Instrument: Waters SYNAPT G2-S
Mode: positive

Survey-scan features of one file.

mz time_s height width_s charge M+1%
387.287 196 1.4e3 41 - -
504.342 196 1.4e3 46 - -
594.370 196 1.4e3 29 - -
175.045 196 1.1e3 17 - -
552.400 196 8.9e2 41 - -
538.162 196 8.7e2 136 - -
102.092 196 6.4e2 66 - -
430.243 196 5.9e2 63 - -
508.338 200 1.4e3 33 1 41
515.312 200 1.4e3 63 - -
564.240 200 1.4e3 37 - -
363.287 200 8.7e2 66 - -
508.372 200 8.4e2 37 - -
608.304 200 8.2e2 63 - -
170.137 200 7.4e2 53 - -
551.629 200 7.0e2 103 - -
138.092 200 6.4e2 42 - -
226.144 200 5.4e2 46 - -
523.303 200 5.3e2 29 - -
525.283 200 4.8e2 24 - -
484.247 200 4.8e2 25 - -
497.391 200 4.7e2 29 - -
351.098 200 4.5e2 37 - -
837.760 200 3.9e2 41 - -
459.247 205 1.4e3 58 - -
475.221 205 1.3e3 24 - -
326.377 205 1.2e3 258 - -
761.588 205 1.0e3 29 - -
359.258 205 9.3e2 37 - -
195.117 205 8.5e2 21 - -
171.117 205 8.4e2 144 - -
235.147 205 6.8e2 46 - -
401.236 205 6.7e2 41 - -
161.132 205 6.5e2 86 - -
804.243 205 6.2e2 44 - -
133.102 205 6.2e2 140 - -
269.226 205 5.8e2 86 - -
618.372 205 5.8e2 66 - -
174.091 205 5.3e2 49 - -
556.278 205 5.0e2 17 - -
762.223 208 1.4e3 37 - -
126.022 208 1.1e3 156 - -
536.263 208 9.2e2 29 - -
145.101 208 9.0e2 119 - -
632.399 208 8.8e2 75 - -
371.064 208 8.5e2 205 - -
414.321 208 8.4e2 20 - -
445.227 208 8.0e2 58 - -
295.205 208 5.8e2 46 - -
849.766 208 4.9e2 49 - -
197.132 212 1.2e3 80 - -
540.281 212 1.0e3 91 - -
484.280 212 1.0e3 66 - -
726.226 212 9.2e2 98 - -
239.105 212 8.8e2 33 - -
152.062 212 7.9e2 115 - -
195.157 212 7.0e2 95 - -
210.184 212 5.4e2 58 - -
751.228 217 1.5e3 37 - -
552.233 217 1.3e3 25 - -
223.148 217 1.2e3 128 - -
465.269 217 1.1e3 54 - -
520.283 217 9.6e2 32 - -
518.260 217 8.9e2 49 - -
400.231 217 7.8e2 37 - -
508.377 217 7.4e2 37 - -
294.205 217 6.7e2 135 - -
836.537 220 1.5e3 41 - -
464.312 220 1.2e3 25 - -
600.503 220 1.2e3 25 - -
343.992 220 5.2e2 25 - -
468.308 225 1.5e3 37 - -
812.538 225 1.5e3 41 1 59
537.164 225 1.1e3 169 - -
781.159 225 9.7e2 53 - -
808.508 225 9.2e2 57 1 58
530.302 225 7.5e2 78 - -
623.499 225 7.4e2 58 - -
603.530 225 6.7e2 32 - -
810.520 225 5.1e2 22 - -
361.365 229 1.6e3 135 - -
725.227 229 1.5e3 79 - -
550.626 229 1.5e3 185 - -
462.298 229 1.1e3 41 - -
546.279 229 9.4e2 20 - -
288.216 229 9.0e2 78 - -
466.260 229 8.4e2 29 - -
536.323 229 7.5e2 20 - -
420.230 229 6.9e2 87 - -
326.964 229 6.6e2 20 - -
666.140 229 6.4e2 61 - -
199.180 229 5.8e2 103 - -
726.414 229 5.8e2 52 - -
518.268 229 4.9e2 20 - -
177.112 229 4.7e2 41 - -
476.273 234 1.1e3 34 - -
289.041 234 9.4e2 29 - -
784.507 234 9.1e2 41 - -
837.542 234 8.6e2 41 - -
804.332 234 7.8e2 29 - -
452.276 234 7.8e2 41 - -
347.180 234 5.7e2 45 - -
320.988 237 1.6e3 25 - -
575.502 237 1.3e3 53 1 43
343.043 237 1.0e3 25 - -
727.226 237 9.0e2 95 - -
293.223 237 7.6e2 29 - -
358.961 237 7.3e2 15 - -
836.277 237 7.0e2 25 - -
740.431 237 5.2e2 53 - -
652.163 237 5.2e2 41 - -
149.061 237 4.3e2 69 - -
356.964 241 1.4e3 25 - -
140.108 241 7.6e2 42 - -
112.051 241 7.4e2 24 - -
178.078 241 6.7e2 98 - -
327.063 241 5.9e2 20 - -
166.159 241 4.6e2 41 - -
487.506 241 4.0e2 57 - -
803.242 246 1.2e3 115 - -
166.073 246 1.1e3 17 - -
116.107 246 7.2e2 29 - -
437.285 246 4.8e2 37 - -
552.240 246 4.1e2 29 - -
820.307 249 1.4e3 20 - -
183.116 249 1.2e3 144 - -
227.181 249 9.6e2 132 - -
710.122 249 7.2e2 54 - -
348.324 249 6.6e2 172 - -
724.098 249 6.4e2 24 - -
295.204 249 6.3e2 54 - -
502.258 249 6.2e2 74 - -
138.092 249 5.1e2 50 - -
163.075 249 4.6e2 37 - -
210.158 249 4.1e2 32 - -
187.147 249 3.5e2 29 - -
520.269 254 1.5e3 61 - -
536.241 254 1.4e3 103 1 34
708.126 254 1.4e3 148 - -
199.148 254 1.4e3 98 - -
128.062 254 1.3e3 40 - -
195.116 254 1.3e3 20 - -
149.024 254 1.3e3 258 - -
213.163 254 1.2e3 62 - -
225.163 254 1.1e3 156 - -
241.158 254 9.3e2 103 - -
484.248 254 7.7e2 36 - -
603.291 254 7.7e2 46 - -
277.194 254 7.6e2 90 - -
237.196 254 7.4e2 156 - -
597.304 254 7.4e2 57 - -
251.179 254 7.1e2 44 - -
352.157 254 7.1e2 41 - -
115.054 254 7.0e2 122 - -
295.242 254 6.7e2 37 - -
192.138 254 6.6e2 147 - -
241.195 254 6.6e2 29 - -
354.173 254 6.5e2 25 - -
782.554 254 5.5e2 37 - -
518.229 254 5.5e2 24 - -
710.203 254 5.4e2 74 - -
193.101 254 5.3e2 53 - -
528.313 254 5.0e2 37 - -
105.034 254 4.4e2 49 - -
281.190 254 4.3e2 25 - -
170.137 254 4.1e2 37 - -
156.093 254 4.0e2 33 - -
310.200 258 1.4e3 242 - -
751.231 258 1.3e3 29 - -
141.070 258 1.3e3 37 - -
413.265 258 1.2e3 45 - -
155.086 258 1.2e3 90 - -
650.166 258 1.1e3 57 1 34
274.201 258 1.1e3 33 - -
293.226 258 1.1e3 49 - -
165.070 258 1.1e3 136 - -
237.162 258 1.1e3 102 - -
179.085 258 1.0e3 40 - -
133.064 258 9.9e2 151 - -
211.148 258 9.8e2 160 - -
143.086 258 9.8e2 86 - -
185.132 258 9.6e2 148 - -
169.101 258 9.4e2 136 - -
208.063 258 9.3e2 90 - -
395.255 258 8.4e2 24 - -
239.179 258 8.3e2 123 - -
142.078 258 8.1e2 127 - -
263.179 258 6.6e2 78 - -
229.158 258 6.4e2 78 - -
708.136 258 6.2e2 57 - -
221.084 258 6.0e2 196 - -
327.077 258 5.7e2 99 - -
285.334 258 5.4e2 81 - -
119.086 258 5.2e2 57 - -
547.281 258 5.0e2 37 - -
231.250 258 4.9e2 49 - -
812.530 258 4.2e2 29 - -
583.303 258 4.0e2 22 - -
585.286 258 3.7e2 37 - -
483.279 262 1.1e3 90 - -
194.108 262 7.4e2 29 - -
129.069 262 6.7e2 103 - -
253.194 262 6.3e2 152 - -
363.308 262 5.4e2 29 - -
296.294 262 4.1e2 89 - -
780.153 266 1.5e3 20 - -
157.101 266 9.9e2 132 - -
137.284 266 6.7e2 28 - -
122.024 266 6.3e2 28 - -
212.957 269 1.6e3 29 - -
135.067 269 8.2e2 36 - -
181.101 269 7.4e2 127 - -
271.091 269 6.5e2 20 - -
709.124 269 5.7e2 32 - -
608.235 269 4.5e2 45 - -
603.528 269 4.4e2 57 - -
196.983 274 9.0e2 24 - -
137.267 274 8.0e2 20 - -
515.536 274 7.2e2 98 - -
137.323 274 6.9e2 28 - -
137.241 274 5.4e2 36 - -
137.150 274 5.1e2 40 - -
357.016 274 4.5e2 45 - -
198.968 274 4.3e2 15 - -
258.279 278 1.4e3 169 - -
100.076 278 1.3e3 57 - -
613.188 278 6.7e2 52 - -
125.072 278 6.2e2 25 - -
137.107 278 6.0e2 24 - -
173.071 283 1.0e3 17 - -
152.038 283 7.9e2 20 - -
369.383 283 5.7e2 156 - -
108.012 283 5.5e2 17 - -
241.236 283 5.5e2 32 - -
628.541 283 5.4e2 37 - -
336.175 283 5.2e2 65 - -
255.945 283 5.2e2 20 - -
201.114 283 5.2e2 40 - -
137.309 283 5.0e2 44 - -
643.283 283 4.7e2 77 - -
176.999 283 4.6e2 24 - -
111.092 283 4.5e2 33 - -
242.284 283 4.4e2 28 - -
324.325 283 4.4e2 74 - -
239.146 283 3.8e2 28 - -
252.171 283 3.7e2 44 - -
751.236 286 8.9e2 20 - -
343.295 286 6.7e2 74 - -
228.101 286 5.9e2 32 - -
210.186 286 4.7e2 129 - -
101.108 286 4.5e2 25 - -
176.108 286 4.3e2 40 - -
373.274 291 8.6e2 49 - -
666.382 291 8.4e2 62 1 47
282.051 291 8.1e2 226 - -
206.118 291 7.3e2 171 - -
552.306 291 6.8e2 37 - -
837.243 291 6.0e2 40 - -
786.604 291 5.5e2 57 - -
137.318 291 4.6e2 28 - -
152.108 291 4.4e2 40 - -
838.229 291 4.2e2 24 - -
391.283 294 1.0e3 40 - -
327.201 294 7.3e2 178 - -
482.283 294 7.0e2 28 - -
152.057 294 6.2e2 20 - -
413.979 294 5.5e2 15 - -
417.032 294 5.0e2 86 - -
763.201 294 4.7e2 44 - -
764.209 294 4.0e2 17 - -
131.086 294 3.3e2 45 - -
497.057 298 1.5e3 20 - -
501.051 298 1.5e3 20 - -
393.049 298 1.5e3 15 - -
391.053 298 1.4e3 20 - -
336.052 298 1.3e3 20 - -
442.058 298 1.2e3 15 - -
179.040 298 1.2e3 12 - -
342.045 298 1.1e3 15 - -
391.286 298 1.1e3 42 - -
503.049 298 9.9e2 17 - -
358.978 298 7.2e2 20 - -
395.046 298 6.3e2 15 - -
181.036 298 5.4e2 32 - -
411.983 298 5.3e2 20 - -
343.991 298 5.1e2 69 - -
472.554 298 4.5e2 15 - -
371.100 298 3.8e2 28 - -
324.989 298 3.4e2 32 - -
608.388 298 3.1e2 45 - -
172.097 303 1.5e3 28 - -
177.044 303 9.4e2 15 - -
416.036 303 9.3e2 185 - -
450.046 303 8.9e2 20 - -
519.985 303 7.7e2 20 - -
266.999 303 7.3e2 74 - -
283.048 303 6.7e2 42 - -
466.980 303 6.5e2 20 - -
360.976 303 6.1e2 17 - -
353.246 303 5.7e2 77 - -
517.988 303 4.8e2 17 - -
191.055 303 4.7e2 74 - -
429.087 306 1.2e3 53 1 36
689.198 306 9.3e2 65 - -
126.092 306 9.3e2 28 - -
326.965 306 6.5e2 110 - -
538.165 306 5.0e2 40 - -
468.388 306 3.2e2 33 - -
329.194 306 2.7e2 37 - -
212.237 311 8.8e2 221 - -
177.112 311 5.0e2 117 - -
210.156 311 4.4e2 49 - -
349.183 311 3.5e2 28 - -
330.227 311 2.9e2 45 - -
357.067 315 1.0e3 230 - -
207.032 315 7.5e2 213 - -
305.156 315 6.9e2 106 - -
371.228 315 6.6e2 94 - -
306.307 315 5.8e2 62 - -
334.135 315 4.1e2 49 - -
237.079 315 3.5e2 32 - -
241.271 315 3.5e2 57 - -
312.362 315 3.2e2 62 - -
218.989 319 1.3e3 20 - -
763.215 319 1.1e3 65 - -
722.515 319 9.7e2 25 - -
320.117 319 9.0e2 15 - -
294.102 319 8.9e2 15 - -
258.170 319 6.9e2 28 - -
597.297 319 6.7e2 45 - -
227.183 319 6.5e2 82 - -
139.123 319 5.9e2 138 - -
283.174 319 5.4e2 62 - -
297.217 319 5.1e2 97 - -
199.180 319 4.8e2 28 - -
203.015 319 4.8e2 20 - -
315.178 319 3.3e2 52 - -
160.133 323 8.3e2 17 - -
346.310 323 7.6e2 266 - -
304.175 323 5.3e2 37 - -
838.236 323 5.2e2 20 - -
681.233 323 4.8e2 28 - -
335.124 323 4.0e2 72 - -
166.159 323 2.9e2 28 - -
180.102 323 2.7e2 28 - -
112.896 326 1.5e3 60 - -
356.069 326 1.4e3 172 - -
365.157 326 1.1e3 138 - -
114.894 326 7.8e2 45 - -
195.185 326 7.5e2 65 - -
237.196 326 7.0e2 69 - -
368.424 326 6.5e2 73 - -
327.078 326 5.7e2 85 - -
780.161 326 4.6e2 28 - -
236.959 326 3.4e2 20 - -
600.462 326 3.2e2 33 - -
176.128 326 3.2e2 17 - -
379.193 326 3.0e2 40 - -
103.076 326 2.8e2 28 - -
309.218 331 1.1e3 77 - -
321.130 331 9.8e2 94 - -
236.091 331 9.7e2 17 - -
305.106 331 8.8e2 32 - -
263.140 331 7.0e2 45 - -
476.302 331 4.4e2 42 - -
324.326 331 4.3e2 77 - -
152.107 331 4.1e2 80 - -
556.438 331 3.3e2 28 - -
102.092 331 2.7e2 40 - -
233.078 335 1.0e3 82 - -
666.389 335 8.3e2 49 - -
752.224 335 5.0e2 37 - -
681.359 335 4.7e2 25 - -
328.209 335 4.5e2 94 - -
120.082 335 3.5e2 24 - -
307.201 335 3.5e2 49 - -
614.179 335 3.2e2 17 - -
240.268 339 1.5e3 196 - -
751.225 339 1.3e3 65 1 62
699.366 339 9.4e2 20 - -
697.217 339 7.1e2 28 - -
551.630 339 5.6e2 131 - -
537.158 339 5.1e2 17 - -
323.192 339 5.0e2 28 - -
251.046 339 4.8e2 57 - -
176.107 339 3.9e2 40 - -
275.107 339 3.7e2 17 - -
824.764 339 3.7e2 28 - -
568.258 339 3.4e2 21 - -
429.314 339 3.4e2 37 - -
225.196 339 3.0e2 45 - -
705.129 343 1.1e3 72 - -
226.144 343 8.6e2 50 - -
677.242 343 7.4e2 65 - -
111.092 343 5.6e2 89 - -
231.251 343 5.2e2 35 - -
760.581 343 5.2e2 65 - -
125.108 343 5.2e2 82 - -
237.232 343 4.4e2 49 - -
105.071 343 3.6e2 53 - -
